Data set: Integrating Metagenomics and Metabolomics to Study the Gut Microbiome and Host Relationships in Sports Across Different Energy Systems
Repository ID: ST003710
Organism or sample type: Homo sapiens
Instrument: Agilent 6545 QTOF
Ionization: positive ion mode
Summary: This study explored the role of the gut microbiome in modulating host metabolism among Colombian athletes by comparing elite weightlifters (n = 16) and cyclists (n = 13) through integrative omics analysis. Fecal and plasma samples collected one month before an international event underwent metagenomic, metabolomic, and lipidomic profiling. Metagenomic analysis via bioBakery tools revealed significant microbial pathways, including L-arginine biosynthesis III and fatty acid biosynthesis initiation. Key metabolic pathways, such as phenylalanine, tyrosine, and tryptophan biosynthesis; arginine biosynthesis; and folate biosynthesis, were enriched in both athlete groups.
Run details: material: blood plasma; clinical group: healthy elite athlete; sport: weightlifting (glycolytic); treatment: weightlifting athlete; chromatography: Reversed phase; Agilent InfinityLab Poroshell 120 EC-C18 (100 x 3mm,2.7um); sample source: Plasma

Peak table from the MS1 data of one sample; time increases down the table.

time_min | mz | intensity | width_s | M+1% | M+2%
16.30 | 119.086 | 2.2e3 | 11 | - | -
16.30 | 114.092 | 1.6e3 | 9 | - | -
16.31 | 524.418 | 8.7e3 | 4 | - | -
16.31 | 833.647 | 4.4e3 | 12 | - | -
16.31 | 666.640 | 4.1e3 | 17 | 52 | -
16.31 | 764.599 | 2.3e3 | 11 | - | -
16.31 | 844.623 | 1.7e3 | 6 | - | -
16.31 | 275.165 | 1.4e3 | 12 | - | -
16.31 | 898.461 | 1.4e3 | 6 | - | -
16.31 | 556.444 | 1.2e3 | 7 | - | -
16.33 | 284.295 | 6.4e3 | 5 | - | -
16.33 | 642.632 | 5.8e3 | 7 | 44 | -
16.33 | 594.483 | 3.5e3 | 13 | - | -
16.33 | 85.101 | 2.2e3 | 8 | - | -
16.33 | 419.350 | 1.7e3 | 9 | - | -
16.33 | 135.044 | 1.7e3 | 10 | - | -
16.33 | 445.121 | 1.5e3 | 8 | - | -
16.33 | 837.675 | 1.5e3 | 6 | - | -
16.33 | 658.520 | 1.4e3 | 16 | - | -
16.33 | 744.701 | 1.4e3 | 16 | - | -
16.35 | 798.598 | 5.1e3 | 37 | - | -
16.35 | 866.502 | 2.5e3 | 48 | - | -
16.35 | 552.198 | 2.4e3 | 4 | - | -
16.35 | 838.668 | 2.0e3 | 13 | - | -
16.35 | 788.727 | 1.9e3 | 10 | - | -
16.35 | 950.475 | 1.2e3 | 9 | - | -
16.36 | 197.191 | 2.6e3 | 8 | - | -
16.36 | 116.972 | 1.9e3 | 27 | - | -
16.36 | 422.305 | 1.8e3 | 12 | - | -
16.36 | 904.481 | 1.6e3 | 7 | - | -
16.36 | 755.580 | 1.5e3 | 12 | - | -
16.36 | 858.545 | 1.4e3 | 12 | - | -
16.36 | 540.443 | 1.2e3 | 9 | - | -
16.38 | 480.390 | 7.5e3 | 4 | - | -
16.38 | 748.530 | 4.4e3 | 107 | - | -
16.38 | 751.567 | 4.4e3 | 11 | - | -
16.38 | 826.581 | 2.0e3 | 10 | - | -
16.38 | 349.297 | 1.6e3 | 8 | - | -
16.38 | 801.617 | 1.5e3 | 7 | - | -
16.38 | 865.523 | 1.5e3 | 6 | - | -
16.38 | 885.511 | 1.5e3 | 19 | - | -
16.38 | 393.321 | 1.4e3 | 15 | - | -
16.40 | 1096.795 | 3.0e3 | 5 | 71 | -
16.40 | 849.556 | 2.9e3 | 50 | - | -
16.40 | 548.902 | 2.6e3 | 5 | - | -
16.40 | 748.612 | 2.4e3 | 45 | - | -
16.40 | 540.448 | 1.9e3 | 14 | - | -
16.40 | 912.992 | 1.4e3 | 6 | - | -
16.41 | 298.380 | 2.1e3 | 20 | - | -
16.41 | 830.627 | 2.0e3 | 10 | - | -
16.41 | 281.052 | 1.9e3 | 15 | - | -
16.43 | 1052.769 | 4.2e3 | 6 | 49 | -
16.43 | 184.088 | 3.7e3 | 4 | - | -
16.43 | 372.293 | 2.9e3 | 7 | - | -
16.43 | 850.615 | 2.2e3 | 62 | - | -
16.43 | 127.148 | 1.8e3 | 11 | - | -
16.43 | 779.580 | 1.7e3 | 33 | - | -
16.43 | 285.335 | 1.6e3 | 11 | - | -
16.45 | 436.364 | 6.4e3 | 5 | 35 | -
16.45 | 526.888 | 2.8e3 | 6 | 95 | -
16.45 | 856.716 | 2.7e3 | 87 | - | -
16.45 | 920.469 | 2.2e3 | 85 | - | -
16.45 | 391.343 | 2.0e3 | 10 | - | -
16.45 | 898.613 | 1.5e3 | 6 | - | -
16.45 | 118.086 | 1.3e3 | 11 | - | -
16.46 | 850.251 | 4.5e3 | 10 | 86 | 65
16.46 | 836.671 | 2.3e3 | 7 | - | -
16.46 | 794.725 | 1.5e3 | 7 | - | -
16.46 | 441.322 | 1.5e3 | 5 | - | -
16.48 | 848.618 | 3.5e3 | 56 | 73 | -
16.48 | 504.873 | 3.5e3 | 4 | - | -
16.48 | 1008.741 | 3.2e3 | 6 | 66 | -
16.48 | 668.583 | 2.5e3 | 4 | - | -
16.50 | 319.300 | 3.8e3 | 4 | - | -
16.51 | 809.650 | 8.6e3 | 113 | - | -
16.51 | 495.406 | 7.3e3 | 4 | - | -
16.51 | 228.269 | 3.7e3 | 113 | - | -
16.51 | 107.086 | 2.3e3 | 10 | - | -
16.51 | 848.649 | 2.2e3 | 37 | 59 | -
16.51 | 610.504 | 2.2e3 | 8 | - | -
16.51 | 477.393 | 2.1e3 | 5 | - | -
16.51 | 522.425 | 2.1e3 | 7 | - | -
16.51 | 800.534 | 2.0e3 | 5 | - | -
16.51 | 928.004 | 1.6e3 | 12 | - | -
16.51 | 763.650 | 1.4e3 | 12 | - | -
16.51 | 818.224 | 1.3e3 | 6 | - | -
16.53 | 267.269 | 5.2e3 | 4 | - | -
16.53 | 452.396 | 5.0e3 | 8 | - | -
16.53 | 491.375 | 4.8e3 | 6 | 59 | -
16.53 | 517.387 | 4.6e3 | 13 | - | -
16.53 | 441.299 | 4.5e3 | 7 | - | -
16.53 | 964.716 | 4.1e3 | 5 | 77 | -
16.53 | 752.522 | 3.8e3 | 28 | - | -
16.53 | 121.028 | 3.2e3 | 42 | - | -
16.53 | 814.574 | 3.1e3 | 9 | 58 | -
16.53 | 149.036 | 2.8e3 | 34 | - | -
16.53 | 756.633 | 2.7e3 | 17 | - | -
16.53 | 766.653 | 2.3e3 | 9 | - | -
16.53 | 360.323 | 2.2e3 | 9 | - | -
16.53 | 805.616 | 2.0e3 | 15 | - | -
16.53 | 457.351 | 1.9e3 | 8 | - | -
16.53 | 549.450 | 1.9e3 | 4 | - | -
16.53 | 422.306 | 1.7e3 | 5 | - | -
16.55 | 751.573 | 6.3e3 | 41 | - | -
16.55 | 565.568 | 3.5e3 | 34 | - | -
16.55 | 123.117 | 3.4e3 | 31 | - | -
16.55 | 435.368 | 2.8e3 | 7 | - | -
16.55 | 898.457 | 2.3e3 | 17 | - | -
16.55 | 682.511 | 2.2e3 | 13 | - | -
16.55 | 533.456 | 2.1e3 | 11 | - | -
16.55 | 758.355 | 2.1e3 | 10 | - | -
16.55 | 543.403 | 2.0e3 | 5 | - | -
16.55 | 587.513 | 1.9e3 | 5 | - | -
16.55 | 817.626 | 1.9e3 | 10 | - | -
16.55 | 601.479 | 1.8e3 | 21 | - | -
16.55 | 793.668 | 1.8e3 | 6 | - | -
16.55 | 293.175 | 1.6e3 | 7 | - | -
16.55 | 149.058 | 1.3e3 | 4 | - | -
16.56 | 256.264 | 5.6e3 | 4 | - | -
16.56 | 819.573 | 2.5e3 | 8 | - | -
16.56 | 743.612 | 2.4e3 | 7 | - | -
16.56 | 826.597 | 2.1e3 | 24 | - | -
16.56 | 734.620 | 2.0e3 | 22 | - | -
16.56 | 842.604 | 1.7e3 | 15 | - | -
16.58 | 920.690 | 5.6e3 | 5 | 52 | -
16.58 | 547.520 | 4.5e3 | 10 | 50 | -
16.58 | 870.650 | 2.3e3 | 22 | - | -
16.58 | 547.433 | 2.1e3 | 10 | - | -
16.58 | 304.319 | 2.1e3 | 11 | - | -
16.58 | 736.578 | 1.9e3 | 13 | - | -
16.58 | 283.264 | 1.9e3 | 10 | - | -
16.60 | 776.581 | 7.8e3 | 46 | - | -
16.60 | 773.623 | 5.7e3 | 11 | - | -
16.60 | 531.440 | 4.5e3 | 7 | - | -
16.60 | 133.101 | 2.5e3 | 13 | - | -
16.60 | 263.237 | 2.5e3 | 5 | - | -
16.60 | 184.111 | 1.5e3 | 16 | - | -
16.61 | 774.598 | 8.2e3 | 169 | - | -
16.61 | 360.290 | 7.4e3 | 3 | - | -
16.61 | 304.228 | 7.3e3 | 3 | - | -
16.61 | 210.186 | 6.1e3 | 4 | - | -
16.61 | 553.392 | 4.3e3 | 13 | - | -
16.61 | 692.620 | 4.1e3 | 8 | 39 | -
16.61 | 703.488 | 2.9e3 | 4 | - | -
16.61 | 800.584 | 2.4e3 | 9 | - | -
16.61 | 993.749 | 1.8e3 | 11 | - | -
16.61 | 512.418 | 1.7e3 | 17 | - | -
16.61 | 543.430 | 1.6e3 | 7 | - | -
16.63 | 876.664 | 7.2e3 | 6 | 58 | -
16.63 | 223.064 | 6.3e3 | 4 | - | -
16.63 | 752.563 | 5.8e3 | 82 | 48 | -
16.63 | 372.103 | 5.5e3 | 4 | - | -
16.63 | 686.202 | 4.9e3 | 38 | - | -
16.63 | 373.099 | 3.5e3 | 7 | - | -
16.63 | 287.201 | 2.9e3 | 5 | - | -
16.63 | 212.238 | 2.2e3 | 91 | - | -
16.63 | 728.522 | 1.8e3 | 15 | - | -
16.63 | 878.697 | 1.5e3 | 8 | - | -
16.64 | 122.054 | 1.7e3 | 6 | - | -
16.66 | 425.306 | 7.5e3 | 5 | - | -
16.66 | 821.625 | 6.3e3 | 159 | - | -
16.66 | 798.611 | 5.1e3 | 20 | - | -
16.66 | 369.429 | 2.0e3 | 11 | - | -
16.66 | 127.076 | 2.0e3 | 8 | - | -
16.66 | 393.322 | 1.7e3 | 18 | - | -
16.66 | 675.510 | 1.6e3 | 11 | - | -
16.68 | 338.378 | 5.4e3 | 28 | - | -
16.68 | 279.094 | 3.4e3 | 64 | - | -
16.68 | 636.594 | 2.6e3 | 11 | - | -
16.68 | 127.149 | 2.2e3 | 11 | - | -
16.68 | 942.340 | 1.6e3 | 9 | - | -
16.69 | 284.332 | 6.4e3 | 169 | - | -
16.69 | 777.583 | 4.7e3 | 46 | - | -
16.69 | 420.320 | 3.9e3 | 12 | - | -
16.69 | 447.346 | 2.8e3 | 44 | - | -
16.69 | 434.325 | 2.7e3 | 5 | - | -
16.69 | 399.251 | 2.3e3 | 56 | - | -
16.69 | 900.802 | 1.7e3 | 4 | - | -
16.71 | 425.364 | 4.6e3 | 27 | 44 | -
16.71 | 149.058 | 2.2e3 | 13 | - | -
16.71 | 1036.778 | 2.1e3 | 10 | - | -
16.71 | 827.629 | 1.9e3 | 15 | - | -
16.73 | 496.421 | 4.9e3 | 12 | - | -
16.73 | 502.375 | 3.8e3 | 99 | - | -
16.73 | 150.027 | 3.1e3 | 22 | - | -
16.73 | 924.275 | 2.9e3 | 25 | 90 | 73
16.73 | 719.538 | 2.1e3 | 41 | - | -
16.73 | 817.600 | 1.9e3 | 9 | - | -
16.73 | 874.787 | 1.4e3 | 6 | - | -
16.73 | 846.638 | 1.4e3 | 10 | - | -
16.73 | 942.681 | 1.3e3 | 5 | - | -
16.74 | 155.071 | 3.5e3 | 21 | - | -
16.74 | 271.320 | 3.1e3 | 137 | - | -
16.74 | 298.380 | 2.4e3 | 64 | - | -
16.74 | 768.705 | 2.1e3 | 11 | - | -
16.76 | 822.600 | 3.6e3 | 11 | - | -
16.76 | 826.625 | 3.6e3 | 36 | - | -
16.76 | 816.632 | 2.8e3 | 55 | - | -
16.76 | 637.452 | 2.5e3 | 5 | - | -
16.76 | 724.526 | 2.5e3 | 50 | - | -
16.76 | 774.654 | 2.1e3 | 15 | - | -
16.76 | 865.527 | 1.5e3 | 13 | - | -
16.78 | 654.605 | 5.9e3 | 8 | 62 | -
16.78 | 685.204 | 5.6e3 | 44 | - | -
16.78 | 798.632 | 4.5e3 | 12 | - | -
16.78 | 498.401 | 4.3e3 | 101 | - | -
16.78 | 861.510 | 1.8e3 | 21 | - | -
16.79 | 251.201 | 5.1e3 | 4 | - | -
16.79 | 897.455 | 3.5e3 | 91 | - | -
16.81 | 523.436 | 7.8e3 | 11 | - | -
16.81 | 497.423 | 3.7e3 | 13 | - | -
16.81 | 723.510 | 3.6e3 | 107 | - | -
16.81 | 184.087 | 3.0e3 | 10 | - | -
16.81 | 818.511 | 2.7e3 | 34 | - | -
16.81 | 753.586 | 2.4e3 | 15 | - | -
16.81 | 802.593 | 2.2e3 | 28 | - | -
16.81 | 988.253 | 1.5e3 | 6 | - | -
16.83 | 858.496 | 8.3e3 | 84 | - | -
16.83 | 543.402 | 2.8e3 | 31 | - | -
16.83 | 898.650 | 2.5e3 | 25 | - | -
16.83 | 498.423 | 2.3e3 | 5 | - | -
16.83 | 62.929 | 1.8e3 | 12 | - | -
16.83 | 564.434 | 1.5e3 | 7 | - | -
16.84 | 684.203 | 7.4e3 | 45 | - | -
16.84 | 637.502 | 4.4e3 | 8 | - | -
16.84 | 503.411 | 3.7e3 | 7 | - | -
16.84 | 522.425 | 3.3e3 | 12 | - | -
16.84 | 858.651 | 3.1e3 | 7 | - | -
16.84 | 615.519 | 3.0e3 | 6 | - | -
16.84 | 488.396 | 2.9e3 | 7 | - | -
16.84 | 799.637 | 2.2e3 | 15 | - | -
16.84 | 999.288 | 2.1e3 | 25 | - | -
16.84 | 734.611 | 1.9e3 | 7 | - | -
16.84 | 680.617 | 1.9e3 | 14 | - | -
16.84 | 927.332 | 1.4e3 | 9 | - | -
16.86 | 540.448 | 6.4e3 | 11 | 55 | -
16.86 | 778.580 | 3.2e3 | 50 | - | -
16.86 | 742.617 | 3.2e3 | 8 | - | -
16.86 | 391.356 | 2.8e3 | 11 | - | -
16.86 | 851.500 | 2.1e3 | 50 | - | -
16.86 | 545.410 | 2.1e3 | 10 | - | -
16.86 | 754.548 | 1.9e3 | 8 | - | -
16.86 | 270.333 | 1.6e3 | 13 | - | -
16.88 | 850.252 | 4.7e3 | 11 | 80 | 72
16.88 | 841.488 | 3.2e3 | 65 | - | -
16.88 | 631.484 | 2.1e3 | 17 | - | -
16.88 | 687.201 | 2.1e3 | 41 | - | -
16.88 | 647.342 | 1.7e3 | 4 | - | -
16.89 | 305.304 | 5.1e3 | 153 | - | -
16.89 | 547.402 | 4.9e3 | 23 | - | -
16.89 | 992.749 | 4.1e3 | 27 | 46 | -
16.89 | 298.366 | 3.3e3 | 7 | - | -
16.89 | 283.263 | 3.1e3 | 44 | - | -
16.89 | 886.523 | 2.9e3 | 80 | - | -
16.89 | 97.101 | 2.6e3 | 7 | - | -
16.89 | 299.258 | 2.4e3 | 8 | - | -
16.89 | 580.499 | 2.3e3 | 5 | - | -
16.89 | 878.480 | 2.3e3 | 28 | - | -
16.89 | 263.237 | 2.2e3 | 24 | - | -
16.89 | 1075.306 | 1.8e3 | 10 | - | -
16.89 | 754.565 | 1.7e3 | 10 | - | -
16.89 | 685.487 | 1.4e3 | 8 | - | -
16.91 | 281.248 | 8.7e3 | 9 | - | -
16.91 | 465.393 | 8.6e3 | 4 | - | -
16.91 | 671.468 | 3.9e3 | 14 | 62 | -
16.91 | 425.399 | 3.7e3 | 4 | - | -
16.91 | 265.253 | 3.3e3 | 6 | - | -
16.91 | 998.289 | 2.4e3 | 79 | - | -
16.91 | 792.670 | 2.4e3 | 22 | - | -
16.91 | 928.000 | 2.2e3 | 20 | - | -
16.91 | 253.253 | 2.2e3 | 8 | - | -
16.91 | 710.520 | 2.1e3 | 16 | - | -
16.91 | 801.681 | 1.9e3 | 19 | - | -
16.91 | 898.316 | 1.8e3 | 14 | - | -
16.91 | 304.332 | 1.7e3 | 7 | - | -
16.91 | 111.117 | 1.7e3 | 6 | - | -
16.93 | 738.573 | 3.8e3 | 16 | 51 | -
16.93 | 823.639 | 3.4e3 | 75 | - | -
16.93 | 774.545 | 3.4e3 | 49 | 62 | -
16.93 | 551.465 | 3.0e3 | 5 | - | -
16.93 | 814.574 | 2.8e3 | 12 | - | -
16.93 | 571.493 | 2.4e3 | 4 | - | -
16.93 | 102.091 | 2.2e3 | 37 | - | -
16.93 | 856.714 | 2.0e3 | 7 | - | -
16.93 | 803.592 | 1.9e3 | 11 | - | -
16.93 | 607.434 | 1.9e3 | 4 | - | -
16.93 | 135.044 | 1.7e3 | 18 | - | -
16.93 | 533.456 | 1.7e3 | 5 | - | -
16.94 | 584.475 | 6.3e3 | 10 | 34 | -
16.94 | 666.465 | 6.2e3 | 25 | - | -
16.94 | 721.501 | 2.4e3 | 17 | - | -
16.94 | 823.602 | 2.2e3 | 20 | - | -
16.94 | 1046.793 | 2.1e3 | 15 | - | -
16.94 | 233.154 | 2.0e3 | 11 | - | -
16.94 | 933.512 | 1.9e3 | 27 | - | -
16.94 | 974.480 | 1.8e3 | 33 | - | -
16.96 | 701.411 | 4.1e3 | 19 | 60 | -
16.96 | 588.521 | 4.0e3 | 7 | - | -
16.96 | 507.429 | 2.5e3 | 5 | - | -
16.96 | 434.361 | 2.4e3 | 6 | - | -
16.96 | 842.496 | 2.1e3 | 10 | - | -
16.96 | 794.724 | 2.1e3 | 30 | - | -
16.96 | 599.466 | 1.8e3 | 11 | - | -
16.96 | 976.495 | 1.6e3 | 10 | - | -
16.97 | 299.351 | 6.1e3 | 88 | - | -
16.97 | 463.401 | 5.3e3 | 4 | - | -
16.97 | 586.452 | 4.7e3 | 87 | - | -
16.97 | 896.453 | 4.7e3 | 97 | - | -
16.97 | 773.623 | 4.5e3 | 32 | - | -
16.97 | 333.335 | 4.2e3 | 89 | - | -
16.97 | 949.470 | 4.1e3 | 42 | 53 | -
16.97 | 758.222 | 3.8e3 | 44 | - | -
16.97 | 902.463 | 3.2e3 | 37 | 62 | -
16.97 | 608.394 | 3.1e3 | 25 | - | -
16.97 | 749.533 | 2.9e3 | 114 | - | -
16.97 | 312.327 | 2.8e3 | 6 | - | -
16.97 | 95.086 | 2.5e3 | 34 | - | -
16.97 | 868.513 | 2.3e3 | 30 | - | -
16.97 | 543.430 | 1.9e3 | 11 | - | -
16.97 | 885.513 | 1.9e3 | 24 | - | -
16.97 | 848.652 | 1.7e3 | 18 | - | -
16.99 | 547.436 | 6.3e3 | 7 | - | -
16.99 | 569.420 | 4.6e3 | 5 | - | -
16.99 | 628.500 | 4.5e3 | 11 | - | -
16.99 | 912.991 | 2.7e3 | 26 | - | -
16.99 | 589.438 | 2.4e3 | 6 | - | -
16.99 | 85.101 | 1.6e3 | 8 | - | -
17.01 | 98.984 | 7.5e3 | 12 | - | -
17.01 | 456.348 | 7.4e3 | 4 | 42 | -
17.01 | 436.400 | 7.3e3 | 5 | - | -
17.01 | 375.348 | 7.0e3 | 7 | - | -
17.01 | 177.055 | 6.3e3 | 13 | - | -
17.01 | 546.401 | 5.7e3 | 110 | - | -
17.01 | 688.502 | 4.0e3 | 5 | - | -
17.01 | 693.457 | 3.0e3 | 6 | - | -
17.01 | 441.355 | 2.7e3 | 5 | - | -
17.01 | 1000.288 | 2.0e3 | 70 | - | -
17.01 | 826.550 | 1.8e3 | 8 | - | -
17.01 | 924.480 | 1.8e3 | 10 | - | -
17.02 | 948.468 | 5.1e3 | 75 | - | -
17.02 | 691.566 | 4.9e3 | 38 | - | -
17.02 | 107.049 | 3.9e3 | 16 | - | -
17.02 | 718.533 | 3.4e3 | 132 | - | -
17.02 | 694.496 | 2.8e3 | 28 | - | -
17.02 | 416.389 | 2.8e3 | 5 | - | -
17.02 | 910.520 | 2.4e3 | 25 | - | -
17.02 | 728.524 | 2.1e3 | 10 | - | -
17.02 | 888.487 | 1.9e3 | 29 | - | -
17.04 | 859.499 | 6.0e3 | 75 | - | -
17.04 | 541.367 | 3.7e3 | 12 | - | -
17.04 | 121.064 | 3.5e3 | 66 | - | -
17.04 | 694.546 | 3.0e3 | 16 | - | -
17.04 | 672.527 | 2.8e3 | 24 | - | -
17.04 | 898.460 | 2.3e3 | 19 | - | -
17.04 | 862.787 | 2.2e3 | 64 | - | -
17.04 | 587.455 | 2.1e3 | 17 | - | -
17.04 | 699.597 | 2.0e3 | 58 | - | -
17.04 | 121.072 | 2.0e3 | 99 | - | -
17.04 | 717.558 | 2.0e3 | 7 | - | -
17.04 | 525.393 | 1.9e3 | 7 | - | -
17.04 | 119.086 | 1.6e3 | 10 | - | -
17.04 | 712.545 | 1.6e3 | 10 | - | -
17.06 | 431.353 | 7.4e3 | 9 | - | -
17.06 | 607.392 | 6.1e3 | 23 | - | -
17.06 | 840.486 | 5.4e3 | 78 | - | -
17.06 | 565.404 | 4.7e3 | 5 | - | -
17.06 | 429.373 | 4.1e3 | 27 | - | -
17.06 | 884.610 | 3.5e3 | 9 | - | -
17.06 | 549.409 | 3.3e3 | 6 | - | -
17.06 | 580.500 | 2.4e3 | 9 | - | -
17.06 | 135.117 | 2.2e3 | 20 | - | -
17.06 | 615.180 | 2.0e3 | 6 | - | -
17.07 | 633.451 | 7.8e3 | 9 | - | -
17.07 | 862.627 | 7.5e3 | 8 | 63 | -
17.07 | 435.349 | 6.0e3 | 6 | - | -
17.07 | 405.373 | 4.8e3 | 15 | - | -
17.07 | 391.358 | 4.3e3 | 9 | - | -
17.07 | 163.112 | 3.7e3 | 14 | - | -
17.07 | 280.236 | 3.5e3 | 20 | - | -
17.07 | 149.059 | 3.1e3 | 23 | - | -
17.07 | 618.528 | 3.0e3 | 6 | - | -
17.09 | 428.365 | 6.0e3 | 6 | - | -
17.09 | 675.536 | 3.4e3 | 26 | - | -
17.09 | 321.315 | 2.6e3 | 11 | - | -
17.09 | 578.128 | 2.5e3 | 14 | - | -
17.09 | 796.740 | 1.7e3 | 6 | - | -
17.11 | 295.107 | 7.7e3 | 5 | - | -
17.11 | 1068.703 | 7.3e3 | 4 | 51 | -
17.11 | 241.097 | 6.2e3 | 5 | - | -
17.11 | 1070.717 | 6.1e3 | 4 | - | -
17.11 | 631.165 | 5.5e3 | 4 | - | -
17.11 | 300.175 | 5.1e3 | 5 | - | -
17.11 | 605.236 | 4.9e3 | 5 | - | -
17.11 | 630.479 | 4.2e3 | 88 | - | -
17.11 | 606.244 | 3.4e3 | 5 | - | -
17.11 | 221.084 | 3.0e3 | 26 | - | -
17.11 | 403.358 | 2.0e3 | 12 | - | -
17.12 | 798.603 | 4.9e3 | 6 | - | -
17.12 | 297.243 | 4.2e3 | 10 | - | -
17.12 | 577.127 | 3.9e3 | 23 | - | -
